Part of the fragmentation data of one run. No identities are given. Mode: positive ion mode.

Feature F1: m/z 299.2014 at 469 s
53.997 <24>
93.082 <27>
97.101 <23>
107.091 <22>
122.106 <21>
126.139 <20>
133.088 <22>
139.115 <21>
153.129 <24>
163.147 <22>
167.146 <28>
219.210 <24>
220.221 <21>
238.223 <34>
252.203 <22>
253.205 <22>
257.240 <22>
263.134 <22>
296.291 <47>
297.093 <20>
297.177 <20>
297.301 <100>

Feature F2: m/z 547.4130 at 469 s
181.135 <8>
195.029 <6>
274.219 <7>
284.192 <7>
292.901 <6>
293.180 <100>
294.180 <18>
295.188 <6>
297.171 <6>
310.148 <10>
311.188 <62>
312.203 <9>
319.228 <9>
329.197 <8>
334.203 <7>
389.278 <7>
417.194 <7>
445.215 <6>
503.231 <8>
532.362 <7>
533.437 <8>
545.340 <14>

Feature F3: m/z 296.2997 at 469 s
109.101 <18>
112.091 <10>
121.105 <15>
125.096 <17>
135.118 <17>
137.128 <14>
143.103 <14>
149.149 <12>
153.124 <17>
161.133 <12>
163.145 <10>
171.142 <10>
185.153 <11>
195.212 <9>
219.210 <57>
220.214 <10>
237.121 <11>
237.221 <100>
239.235 <9>
255.233 <25>
293.178 <24>
294.183 <12>

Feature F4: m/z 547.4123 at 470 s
116.994 <9>
129.070 <9>
129.986 <9>
175.106 <9>
213.164 <9>
245.076 <7>
256.166 <10>
259.826 <7>
293.181 <100>
294.183 <9>
295.176 <8>
311.189 <41>
322.094 <8>
333.153 <8>
342.226 <7>
407.105 <7>
419.225 <11>
444.221 <8>
445.257 <8>
465.317 <8>
476.222 <8>
547.407 <27>

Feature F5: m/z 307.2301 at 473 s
94.859 <8>
121.109 <10>
125.095 <7>
125.130 <9>
134.079 <9>
137.094 <7>
147.126 <8>
149.020 <11>
163.112 <9>
177.171 <8>
183.133 <7>
219.207 <7>
247.108 <8>
257.163 <8>
258.867 <9>
259.210 <8>
259.243 <11>
260.244 <8>
273.251 <7>
287.229 <8>
305.154 <100>
305.243 <8>

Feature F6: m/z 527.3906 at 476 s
148.072 <43>
177.128 <21>
179.078 <21>
181.100 <21>
219.112 <22>
247.204 <22>
262.136 <20>
286.198 <23>
291.172 <24>
319.227 <19>
334.079 <23>
342.284 <21>
358.945 <26>
360.289 <20>
388.849 <25>
394.838 <19>
398.977 <23>
449.221 <20>
497.364 <35>
498.376 <39>
507.233 <22>
525.281 <100>

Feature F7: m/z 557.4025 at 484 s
163.129 <35>
164.034 <35>
165.085 <36>
189.093 <37>
190.124 <35>
191.088 <56>
220.095 <65>
222.099 <46>
254.068 <34>
288.924 <58>
334.669 <38>
345.249 <35>
351.814 <36>
495.356 <90>
496.351 <51>
510.660 <44>
525.372 <100>
526.368 <76>
527.379 <47>
528.386 <63>
555.269 <49>
555.338 <46>

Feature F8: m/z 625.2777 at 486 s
400.206 <13>
451.217 <21>
452.214 <16>
465.229 <24>
466.231 <22>
492.220 <17>
493.255 <25>
494.269 <34>
503.242 <25>
509.220 <17>
521.253 <20>
522.257 <19>
523.244 <24>
537.250 <20>
538.259 <64>
539.263 <30>
548.248 <15>
565.242 <27>
566.251 <41>
581.279 <18>
623.249 <100>
623.375 <15>

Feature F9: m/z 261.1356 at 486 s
119.094 <70>
148.023 <73>
149.129 <100>
187.054 <73>
203.104 <91>
218.910 <75>
219.095 <64>
243.905 <80>
247.164 <89>
250.111 <89>
258.272 <95>
259.078 <70>
259.113 <43>
259.233 <79>
259.281 <63>

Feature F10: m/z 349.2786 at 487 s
151.097 <100>
180.183 <49>
197.233 <51>
204.143 <51>
206.173 <46>
213.028 <44>
220.931 <48>
224.123 <70>
233.230 <58>
263.231 <47>
265.152 <53>
270.746 <73>
289.111 <61>
289.206 <47>
300.149 <68>
309.268 <59>
330.203 <58>
332.266 <48>
334.163 <66>
347.176 <34>

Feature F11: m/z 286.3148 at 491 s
95.084 <7>
107.087 <6>
119.048 <9>
143.082 <6>
151.144 <7>
190.170 <9>
197.127 <7>
203.005 <8>
204.147 <8>
207.178 <6>
219.128 <7>
220.932 <6>
224.964 <6>
226.196 <8>
228.237 <9>
229.163 <6>
268.319 <6>
271.238 <6>
280.060 <7>
284.292 <20>
284.323 <7>
286.311 <100>

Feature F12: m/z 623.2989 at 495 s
435.276 <27>
459.219 <35>
475.222 <27>
476.226 <38>
480.958 <24>
499.214 <34>
503.243 <32>
521.253 <50>
531.234 <72>
532.236 <50>
533.252 <27>
534.262 <25>
535.229 <41>
549.250 <35>
550.259 <100>
551.265 <57>
552.271 <26>
559.230 <62>
560.239 <43>
561.241 <35>
577.248 <42>
605.270 <53>

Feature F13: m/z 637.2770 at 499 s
144.081 <8>
247.111 <8>
251.163 <9>
269.092 <11>
292.203 <8>
336.861 <9>
382.849 <8>
446.248 <8>
491.210 <16>
492.204 <16>
492.234 <8>
501.225 <11>
504.226 <8>
523.221 <9>
536.236 <30>
537.247 <13>
538.209 <8>
563.230 <8>
583.577 <8>
603.241 <8>
617.011 <8>
637.268 <100>

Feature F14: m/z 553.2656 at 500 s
119.090 <37>
133.090 <29>
142.939 <28>
187.079 <43>
207.092 <32>
215.168 <38>
296.248 <34>
311.804 <29>
353.107 <30>
357.251 <31>
398.887 <35>
419.179 <28>
420.350 <28>
457.200 <30>
466.035 <32>
466.791 <30>
470.199 <29>
499.327 <32>
533.303 <40>
550.622 <30>
551.357 <100>
551.419 <34>

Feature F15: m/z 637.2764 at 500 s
158.962 <55>
188.101 <33>
226.952 <53>
295.950 <30>
299.202 <34>
344.143 <31>
380.159 <33>
447.255 <29>
477.226 <43>
491.206 <43>
492.206 <54>
492.242 <73>
501.222 <47>
520.242 <29>
521.275 <31>
528.337 <30>
536.245 <100>
537.246 <76>
544.206 <32>
564.225 <36>
598.285 <31>
635.340 <32>

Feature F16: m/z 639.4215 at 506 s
123.117 <9>
184.886 <9>
203.107 <9>
226.951 <11>
323.202 <9>
365.267 <12>
462.206 <9>
492.219 <15>
501.219 <12>
503.204 <14>
518.222 <10>
519.242 <13>
540.161 <10>
547.230 <20>
548.229 <18>
549.083 <9>
563.225 <21>
575.262 <10>
581.235 <9>
598.389 <9>
620.413 <9>
637.269 <100>

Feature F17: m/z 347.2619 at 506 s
122.098 <50>
123.082 <49>
135.109 <41>
149.137 <49>
156.109 <51>
159.078 <48>
161.105 <47>
162.939 <40>
181.117 <59>
215.110 <37>
231.934 <44>
254.138 <56>
278.703 <57>
285.210 <43>
315.046 <55>
330.188 <51>
345.151 <69>
345.238 <100>
345.300 <60>

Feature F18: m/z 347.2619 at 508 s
141.087 <5>
189.055 <5>
226.876 <7>
237.155 <5>
273.070 <8>
282.902 <5>
287.152 <4>
297.033 <5>
306.248 <6>
345.084 <5>
345.147 <5>
345.236 <9>
347.257 <100>

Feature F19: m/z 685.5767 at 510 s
135.106 <11>
167.044 <10>
175.095 <10>
188.076 <10>
263.163 <9>
347.270 <23>
348.265 <10>
354.277 <100>
355.281 <29>
355.313 <10>
356.277 <16>
364.233 <9>
421.248 <9>
487.879 <9>
531.159 <9>
531.297 <9>
548.038 <10>
582.371 <9>
612.476 <9>
648.408 <11>
683.324 <11>
683.437 <37>

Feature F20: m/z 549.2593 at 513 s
147.999 <38>
165.069 <40>
174.101 <42>
222.116 <50>
236.160 <40>
264.158 <40>
347.253 <38>
361.189 <42>
407.213 <39>
436.229 <38>
449.217 <45>
466.239 <51>
475.218 <39>
479.266 <41>
511.298 <41>
519.368 <40>
520.204 <90>
521.253 <100>
522.256 <61>
523.253 <47>
547.332 <59>
547.444 <43>

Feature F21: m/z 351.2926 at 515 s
137.094 <5>
160.146 <6>
169.194 <5>
189.102 <6>
213.190 <6>
218.172 <6>
223.203 <5>
251.041 <6>
261.217 <6>
263.080 <5>
293.282 <5>
311.296 <9>
312.150 <5>
312.301 <5>
323.349 <6>
333.276 <9>
334.175 <5>
334.276 <5>
348.271 <5>
349.184 <58>
349.263 <7>
351.288 <100>

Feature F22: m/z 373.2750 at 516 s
144.088 <4>
145.103 <5>
180.090 <5>
211.090 <4>
271.314 <4>
272.321 <5>
321.819 <4>
332.291 <6>
333.288 <4>
354.376 <4>
371.163 <4>
373.272 <100>

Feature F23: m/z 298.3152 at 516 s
102.056 <3>
102.090 <4>
116.103 <4>
124.913 <3>
145.142 <3>
172.179 <3>
177.113 <4>
185.016 <3>
194.055 <4>
207.187 <3>
221.225 <3>
228.231 <22>
229.236 <6>
241.225 <3>
257.247 <3>
275.262 <3>
279.166 <3>
279.242 <3>
296.208 <4>
296.294 <3>
298.311 <100>

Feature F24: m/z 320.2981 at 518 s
123.119 <5>
142.126 <6>
147.044 <5>
149.022 <5>
160.131 <5>
201.101 <6>
232.173 <4>
238.124 <5>
241.174 <4>
250.905 <6>
251.113 <5>
253.902 <4>
261.831 <5>
263.237 <3>
279.228 <3>
300.283 <3>
318.158 <11>
318.272 <4>
320.293 <100>

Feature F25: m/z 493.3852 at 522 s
190.129 <93>
208.153 <93>
221.136 <80>
263.163 <76>
283.265 <89>
309.227 <80>
314.177 <80>
331.176 <78>
367.286 <100>
373.141 <85>
373.218 <89>
394.400 <80>
395.234 <85>
396.172 <76>
435.223 <76>
455.211 <81>
455.321 <89>
473.225 <78>
475.383 <80>
477.064 <76>
490.825 <81>
491.422 <98>

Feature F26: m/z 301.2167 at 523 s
97.101 <17>
100.867 <17>
102.004 <18>
103.074 <39>
110.105 <21>
149.132 <19>
165.011 <16>
171.003 <24>
174.085 <19>
187.169 <20>
204.004 <16>
228.025 <20>
238.232 <18>
239.236 <42>
240.240 <19>
245.210 <17>
257.247 <37>
258.250 <100>
259.253 <28>
275.255 <18>
276.260 <19>
299.298 <16>

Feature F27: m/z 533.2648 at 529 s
220.937 <26>
226.943 <29>
260.134 <26>
318.056 <29>
343.022 <28>
418.858 <31>
433.206 <28>
435.259 <49>
447.217 <64>
460.236 <28>
463.281 <30>
473.231 <31>
474.243 <71>
492.259 <42>
505.259 <28>
506.233 <40>
507.224 <31>
507.274 <44>
515.243 <100>
516.245 <31>
518.235 <40>
531.314 <29>

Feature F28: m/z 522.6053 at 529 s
165.000 <6>
200.954 <6>
200.977 <6>
229.081 <6>
270.301 <7>
271.317 <7>
311.123 <8>
320.257 <6>
323.155 <6>
335.289 <6>
339.287 <6>
371.263 <6>
372.273 <7>
381.989 <6>
485.798 <8>
520.310 <5>
520.476 <6>
520.591 <5>
522.598 <100>

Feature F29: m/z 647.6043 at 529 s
242.921 <10>
272.952 <11>
288.929 <13>
302.062 <11>
313.212 <9>
315.177 <15>
335.289 <100>
336.295 <17>
337.299 <14>
337.914 <10>
366.223 <11>
388.203 <14>
422.222 <9>
430.918 <13>
443.298 <10>
448.295 <10>
462.299 <12>
535.222 <9>
568.242 <10>
579.264 <9>
619.422 <11>
645.427 <14>

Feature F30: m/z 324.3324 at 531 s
97.101 <34>
112.144 <36>
114.089 <29>
128.107 <36>
135.121 <39>
142.126 <49>
149.134 <37>
167.139 <31>
170.151 <41>
170.192 <29>
184.169 <56>
198.179 <35>
199.199 <32>
219.204 <29>
244.104 <36>
247.240 <51>
265.257 <95>
268.260 <35>
283.263 <32>
284.298 <100>
286.313 <32>
322.212 <41>

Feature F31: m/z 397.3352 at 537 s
161.132 <37>
165.085 <38>
169.111 <35>
191.110 <38>
199.075 <53>
227.145 <45>
243.169 <51>
279.977 <41>
284.088 <50>
295.232 <39>
307.880 <44>
319.000 <43>
320.164 <34>
327.224 <100>
333.185 <39>
355.215 <36>
371.727 <46>
378.322 <39>
379.337 <36>
395.064 <49>
395.334 <24>

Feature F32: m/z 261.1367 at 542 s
131.002 <72>
174.111 <60>
193.013 <50>
199.136 <72>
211.144 <69>
220.163 <61>
229.159 <85>
239.243 <57>
259.081 <49>
259.112 <100>
259.284 <44>

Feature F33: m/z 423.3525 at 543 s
75.058 <47>
126.081 <43>
135.081 <100>
140.032 <45>
161.018 <39>
179.142 <50>
224.129 <44>
262.182 <47>
288.891 <43>
288.921 <76>
289.128 <45>
323.226 <46>
326.113 <45>
329.219 <42>
377.289 <57>
412.730 <48>
413.721 <49>
420.260 <45>
420.897 <50>
421.198 <53>
421.236 <42>
421.742 <48>

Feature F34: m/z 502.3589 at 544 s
170.010 <45>
188.112 <36>
193.121 <44>
205.071 <35>
226.872 <41>
226.951 <35>
229.895 <43>
273.188 <38>
320.858 <36>
366.942 <48>
425.228 <40>
437.243 <40>
437.330 <41>
442.255 <40>
464.283 <44>
465.357 <53>
483.392 <37>
484.350 <40>
496.320 <46>
499.383 <60>
500.320 <47>
500.465 <100>

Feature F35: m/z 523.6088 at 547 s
136.005 <15>
179.137 <11>
211.025 <11>
226.944 <17>
244.207 <14>
257.275 <13>
270.323 <12>
271.149 <15>
273.224 <16>
323.030 <14>
357.688 <13>
382.129 <12>
463.164 <13>
481.267 <11>
486.324 <15>
496.378 <13>
519.704 <11>
520.925 <13>
521.188 <15>
521.332 <28>
521.404 <15>
523.601 <100>

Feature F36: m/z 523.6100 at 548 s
164.114 <65>
166.055 <63>
207.177 <65>
227.950 <63>
232.971 <79>
251.255 <70>
270.327 <62>
342.848 <65>
388.842 <65>
393.704 <73>
424.248 <59>
457.421 <79>
459.100 <59>
459.189 <62>
481.721 <84>
486.323 <84>
520.344 <100>

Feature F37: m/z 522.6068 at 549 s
65.978 <58>
133.081 <57>
143.120 <61>
191.090 <54>
214.072 <57>
220.109 <71>
225.173 <67>
232.130 <61>
250.930 <60>
252.873 <91>
270.864 <56>
388.857 <54>
457.272 <86>
460.329 <60>
477.215 <62>
477.655 <54>
482.394 <57>
489.845 <58>
517.247 <67>
519.349 <91>
520.243 <54>
520.342 <100>

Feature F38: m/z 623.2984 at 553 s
190.121 <19>
209.084 <15>
276.121 <15>
297.253 <16>
298.909 <16>
337.252 <19>
377.170 <16>
385.212 <20>
420.355 <17>
420.779 <19>
435.015 <16>
435.244 <19>
453.213 <15>
463.214 <28>
464.215 <35>
479.238 <20>
535.249 <17>
550.255 <100>
551.260 <59>
552.261 <21>
620.344 <19>
620.439 <20>

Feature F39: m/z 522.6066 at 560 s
135.005 <84>
142.941 <100>
144.079 <73>
156.069 <79>
184.886 <68>
185.891 <73>
226.070 <86>
245.119 <68>
306.893 <86>
317.898 <61>
352.254 <64>
389.860 <66>
397.290 <75>
455.160 <80>
455.313 <79>
484.378 <100>
485.788 <80>
486.213 <57>
503.204 <86>
519.799 <75>
520.601 <52>

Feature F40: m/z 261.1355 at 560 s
95.086 <38>
173.128 <48>
259.075 <73>
259.149 <45>
259.283 <100>

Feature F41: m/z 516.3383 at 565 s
94.066 <6>
135.113 <6>
187.149 <6>
190.052 <7>
203.098 <6>
206.040 <12>
219.048 <26>
226.950 <9>
244.176 <6>
254.150 <6>
261.110 <6>
274.068 <40>
275.066 <8>
279.231 <6>
313.179 <6>
316.107 <7>
317.154 <8>
381.095 <6>
395.226 <6>
411.465 <7>
475.904 <6>
516.331 <100>

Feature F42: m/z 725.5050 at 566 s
156.035 <35>
226.954 <26>
234.161 <34>
281.204 <28>
296.053 <31>
334.232 <42>
349.258 <28>
366.260 <28>
383.304 <27>
392.237 <26>
409.204 <28>
446.114 <27>
454.269 <32>
467.265 <31>
565.462 <34>
592.460 <100>
594.454 <52>
610.463 <60>
635.524 <34>
659.294 <32>
722.498 <40>
723.448 <48>

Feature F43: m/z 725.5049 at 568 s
156.028 <78>
222.903 <28>
226.950 <34>
334.234 <79>
336.252 <46>
366.227 <34>
366.259 <49>
368.882 <29>
372.119 <28>
382.302 <36>
467.262 <34>
468.269 <30>
564.463 <48>
574.445 <84>
592.450 <100>
593.457 <70>
610.459 <38>
611.466 <39>
612.463 <37>
707.474 <38>
707.520 <28>
722.512 <35>

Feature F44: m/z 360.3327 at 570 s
68.973 <14>
105.069 <100>
106.072 <12>
121.978 <19>
122.095 <56>
123.099 <17>
149.017 <14>
149.095 <12>
158.968 <17>
199.149 <12>
201.086 <12>
211.114 <19>
226.951 <61>
227.946 <12>
253.144 <13>
256.193 <13>
256.262 <24>
293.224 <14>
300.314 <14>
315.840 <12>
342.218 <14>
343.231 <14>

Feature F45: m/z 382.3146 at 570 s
119.085 <70>
121.100 <90>
131.083 <70>
143.081 <93>
144.076 <77>
177.128 <97>
177.163 <69>
181.952 <70>
185.139 <87>
189.857 <85>
253.201 <70>
259.238 <67>
285.118 <70>
289.258 <92>
296.138 <69>
314.201 <84>
315.260 <74>
355.346 <69>
356.333 <66>
365.220 <75>
367.337 <100>
380.740 <95>

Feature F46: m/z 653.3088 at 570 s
226.947 <44>
419.215 <37>
422.243 <44>
451.209 <40>
465.224 <89>
466.242 <44>
492.251 <41>
501.230 <48>
502.230 <55>
504.244 <40>
522.292 <37>
538.249 <40>
549.284 <38>
551.278 <39>
565.278 <40>
566.285 <74>
567.292 <41>
575.260 <48>
576.271 <41>
577.272 <40>
593.273 <100>
635.291 <55>

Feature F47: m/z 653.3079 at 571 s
407.228 <45>
423.239 <40>
451.216 <56>
465.223 <40>
466.228 <43>
492.212 <43>
503.239 <49>
521.274 <43>
549.282 <82>
550.291 <36>
552.272 <39>
565.281 <33>
566.278 <100>
567.285 <45>
568.297 <36>
593.273 <55>
594.278 <35>
607.288 <42>
620.402 <72>
620.903 <40>
635.282 <86>
636.286 <53>

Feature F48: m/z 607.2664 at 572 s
158.963 <34>
168.085 <30>
332.815 <29>
336.664 <32>
380.858 <28>
468.336 <27>
475.213 <34>
476.207 <26>
483.265 <26>
491.205 <28>
492.228 <27>
504.244 <100>
525.340 <27>
531.239 <31>
534.209 <26>
547.232 <52>
548.241 <26>
559.231 <28>
579.267 <30>
605.272 <31>
605.419 <31>
605.496 <29>

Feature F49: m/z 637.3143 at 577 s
341.236 <14>
362.925 <14>
460.223 <13>
473.232 <16>
477.220 <14>
485.232 <24>
487.209 <12>
503.247 <27>
531.241 <13>
545.257 <38>
546.262 <35>
547.266 <16>
548.268 <11>
549.283 <25>
559.270 <100>
560.270 <29>
561.280 <14>
573.247 <20>
587.270 <26>
588.267 <16>
619.291 <80>
620.296 <32>

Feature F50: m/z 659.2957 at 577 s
117.091 <30>
130.092 <27>
133.092 <26>
271.084 <43>
363.204 <32>
411.942 <32>
431.262 <30>
449.281 <27>
456.871 <27>
482.185 <26>
495.261 <25>
517.207 <28>
522.644 <29>
537.219 <42>
571.220 <25>
586.259 <31>
599.261 <52>
615.312 <37>
627.259 <42>
655.451 <25>
656.381 <31>
657.368 <100>

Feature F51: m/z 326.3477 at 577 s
75.928 <20>
143.084 <21>
181.138 <21>
190.862 <22>
256.262 <100>
257.265 <38>
261.899 <32>
285.289 <19>
292.941 <22>
296.234 <21>
305.959 <33>
309.321 <22>
324.143 <18>
324.233 <19>

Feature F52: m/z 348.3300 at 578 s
136.057 <83>
191.105 <91>
196.128 <96>
309.671 <100>
346.163 <74>

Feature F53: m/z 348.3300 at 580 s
107.966 <90>
160.139 <100>
165.072 <71>
197.133 <63>
215.063 <97>
234.990 <66>
235.027 <63>
242.239 <66>
279.045 <97>
281.905 <78>
282.872 <61>
299.157 <81>
304.117 <59>
306.750 <93>
307.703 <90>
314.827 <88>
317.666 <71>
338.148 <63>
346.096 <76>
346.143 <64>

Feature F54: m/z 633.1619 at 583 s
97.111 <23>
139.108 <21>
173.075 <25>
218.109 <23>
226.951 <51>
271.080 <27>
291.278 <29>
317.240 <22>
329.240 <40>
330.267 <25>
356.078 <35>
362.923 <100>
363.030 <26>
386.201 <26>
429.338 <29>
430.913 <54>
498.900 <22>
527.295 <25>
598.397 <25>
616.482 <24>
631.331 <22>
631.435 <50>

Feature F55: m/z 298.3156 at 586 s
131.086 <86>
229.223 <90>
257.247 <82>
261.223 <70>
296.234 <100>
296.293 <82>

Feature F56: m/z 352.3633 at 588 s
109.100 <42>
128.095 <39>
156.138 <80>
157.135 <40>
160.139 <53>
170.149 <46>
171.068 <46>
184.166 <54>
187.054 <56>
201.852 <51>
229.217 <42>
309.226 <73>
310.351 <43>
313.257 <49>
329.288 <43>
330.889 <42>
332.009 <47>
334.323 <44>
336.324 <57>
337.321 <46>
349.183 <53>
350.187 <100>

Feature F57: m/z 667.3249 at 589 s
407.220 <34>
421.239 <33>
451.219 <30>
451.287 <29>
465.225 <75>
466.233 <74>
492.210 <32>
492.255 <33>
503.246 <49>
504.249 <41>
521.288 <40>
547.288 <27>
549.282 <97>
550.296 <39>
566.287 <100>
567.285 <42>
575.260 <65>
576.273 <53>
577.274 <29>
593.277 <69>
594.273 <32>
664.448 <32>

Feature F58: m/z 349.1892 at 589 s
132.097 <52>
198.176 <51>
209.165 <83>
227.142 <61>
279.897 <51>
293.306 <62>
306.283 <67>
308.286 <72>
331.089 <57>
333.301 <74>
347.175 <100>
347.221 <67>

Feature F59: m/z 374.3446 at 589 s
105.070 <77>
175.095 <67>
241.911 <79>
260.893 <61>
303.111 <68>
305.155 <74>
306.898 <54>
311.291 <68>
326.192 <75>
333.287 <70>
334.305 <72>
340.182 <88>
340.690 <100>
353.353 <72>
355.211 <79>
371.163 <70>
372.192 <89>

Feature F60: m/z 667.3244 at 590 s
180.033 <37>
226.951 <94>
241.202 <41>
347.140 <37>
358.241 <41>
421.223 <63>
422.246 <66>
452.220 <41>
465.228 <54>
466.226 <54>
503.239 <66>
521.287 <84>
538.283 <38>
549.282 <81>
566.284 <100>
567.289 <57>
568.284 <54>
575.259 <43>
623.306 <43>
650.311 <57>
664.447 <49>
664.850 <37>

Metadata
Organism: Cyanobacteria
MS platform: maXis
Preparation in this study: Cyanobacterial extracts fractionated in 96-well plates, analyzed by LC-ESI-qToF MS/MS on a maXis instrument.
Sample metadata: method: LC-ESI-qToF MS/MS, maXis
Title: Cyanobacteria
Accession: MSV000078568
